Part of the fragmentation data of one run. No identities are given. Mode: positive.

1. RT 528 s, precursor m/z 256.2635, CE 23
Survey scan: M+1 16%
15-100%: m/z 256.263
0-15%: m/z 256.186

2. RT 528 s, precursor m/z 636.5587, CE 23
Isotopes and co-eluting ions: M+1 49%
15-100%: m/z 636.558
0-15%: m/z 380.352, 618.616

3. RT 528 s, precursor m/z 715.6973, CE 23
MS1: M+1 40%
15-100%: m/z 102.128, 165.966, 286.841, 307.925, 458.991, 606.644

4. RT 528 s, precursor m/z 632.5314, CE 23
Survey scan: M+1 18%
15-100%: m/z 632.531
0-15%: m/z 76.936, 90.057, 107.044, 152.138, 251.751, 378.414, 473.936, 597.569

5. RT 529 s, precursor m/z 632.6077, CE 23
15-100%: m/z 106.917, 116.118, 192.919, 202.065, 353.384, 597.568

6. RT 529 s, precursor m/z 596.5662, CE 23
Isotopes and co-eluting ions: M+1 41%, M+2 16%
15-100%: m/z 596.565
0-15%: m/z 81.070, 83.086, 95.085, 97.101, 109.101, 253.253, 254.000, 265.252, 514.431

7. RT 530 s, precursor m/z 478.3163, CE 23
15-100%: m/z 57.363, 58.085, 59.246, 77.830, 86.129, 127.637, 145.066, 263.519

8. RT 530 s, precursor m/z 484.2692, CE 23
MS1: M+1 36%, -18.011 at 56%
15-100%: m/z 484.275
0-15%: m/z 89.060, 124.980, 209.118, 223.889, 327.202, 440.329, 444.530, 450.198, 467.357

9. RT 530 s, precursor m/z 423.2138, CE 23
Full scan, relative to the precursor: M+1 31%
15-100%: m/z 423.214
0-15%: m/z 119.018, 140.171, 152.002, 280.007

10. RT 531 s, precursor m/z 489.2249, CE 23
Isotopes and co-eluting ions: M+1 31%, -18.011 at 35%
15-100%: m/z 489.225
0-15%: m/z 132.044, 218.911, 257.817, 377.187, 433.250

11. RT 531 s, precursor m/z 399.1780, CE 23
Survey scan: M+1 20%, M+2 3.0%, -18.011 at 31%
15-100%: m/z 399.178
0-15%: m/z 116.107, 127.112, 134.118, 156.147, 198.779, 284.992, 298.894, 380.352, 381.355

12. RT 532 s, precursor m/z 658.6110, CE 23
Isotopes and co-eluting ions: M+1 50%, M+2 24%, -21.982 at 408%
15-100%: m/z 658.610
0-15%: m/z 333.216

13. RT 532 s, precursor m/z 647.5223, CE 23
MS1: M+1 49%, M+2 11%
15-100%: m/z 647.521
0-15%: m/z 264.269

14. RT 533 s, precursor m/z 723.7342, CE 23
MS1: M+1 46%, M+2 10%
15-100%: m/z 174.905, 179.900, 184.073, 361.110, 492.466

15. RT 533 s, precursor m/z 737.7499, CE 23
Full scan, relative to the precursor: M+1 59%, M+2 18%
15-100%: m/z 78.011, 88.978, 184.074, 214.146, 390.272, 445.168, 634.635

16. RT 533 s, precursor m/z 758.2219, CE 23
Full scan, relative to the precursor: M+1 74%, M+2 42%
15-100%: m/z 184.073, 239.095, 281.051, 299.061, 355.070, 359.028, 415.036, 429.088, 503.107
0-15%: m/z 221.084

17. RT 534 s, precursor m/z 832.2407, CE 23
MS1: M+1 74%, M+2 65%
15-100%: m/z 221.084, 239.095, 299.062, 355.070, 356.071
0-15%: m/z 184.073, 281.051, 359.028, 415.037, 430.089

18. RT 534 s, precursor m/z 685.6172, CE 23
15-100%: m/z 355.070, 356.071, 357.068, 359.029, 360.028, 429.089, 430.089, 431.087
0-15%: m/z 221.085, 239.095

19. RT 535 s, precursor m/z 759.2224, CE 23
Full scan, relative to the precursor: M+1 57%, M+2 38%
15-100%: m/z 184.073, 281.051, 299.061, 300.062, 355.071, 415.036, 416.036, 429.088, 430.091, 504.108

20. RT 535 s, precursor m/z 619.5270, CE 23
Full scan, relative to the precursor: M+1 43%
15-100%: m/z 619.531
0-15%: m/z 202.089

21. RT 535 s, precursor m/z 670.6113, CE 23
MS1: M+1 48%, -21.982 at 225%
15-100%: m/z 670.610
0-15%: m/z 102.128

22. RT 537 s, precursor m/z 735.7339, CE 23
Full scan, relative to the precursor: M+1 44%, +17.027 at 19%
15-100%: m/z 184.073, 202.066, 289.722, 473.560

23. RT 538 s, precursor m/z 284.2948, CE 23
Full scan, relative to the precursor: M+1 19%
15-100%: m/z 284.295

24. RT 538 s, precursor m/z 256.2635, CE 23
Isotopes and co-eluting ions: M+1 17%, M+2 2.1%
15-100%: m/z 256.263

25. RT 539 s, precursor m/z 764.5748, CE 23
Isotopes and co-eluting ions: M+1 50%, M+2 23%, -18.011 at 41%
15-100%: m/z 102.128, 184.073
0-15%: m/z 103.131, 664.459

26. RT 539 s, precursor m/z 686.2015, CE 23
15-100%: m/z 239.095, 355.070, 356.071, 357.069, 359.028, 361.027, 429.089, 430.089, 431.086
0-15%: m/z 686.204

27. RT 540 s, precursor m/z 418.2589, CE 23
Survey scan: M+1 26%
15-100%: m/z 51.714, 62.552, 71.118, 82.522, 85.832, 244.527, 359.632

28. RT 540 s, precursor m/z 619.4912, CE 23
15-100%: m/z 619.529

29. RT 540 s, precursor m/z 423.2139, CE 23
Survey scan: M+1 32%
15-100%: m/z 423.214
0-15%: m/z 89.060, 133.085, 167.197

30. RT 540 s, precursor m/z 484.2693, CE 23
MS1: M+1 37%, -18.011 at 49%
15-100%: m/z 399.178, 484.275
0-15%: m/z 95.006, 128.888, 133.086, 265.752, 380.832, 410.009

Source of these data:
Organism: Homo sapiens
Mass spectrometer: Thermo Orbitrap Exploris 240
Strain: HFF-hTERT fibroblasts
Time: 72 hours post infection
Material: cultured fibroblast cells
Treatment: mock infection
This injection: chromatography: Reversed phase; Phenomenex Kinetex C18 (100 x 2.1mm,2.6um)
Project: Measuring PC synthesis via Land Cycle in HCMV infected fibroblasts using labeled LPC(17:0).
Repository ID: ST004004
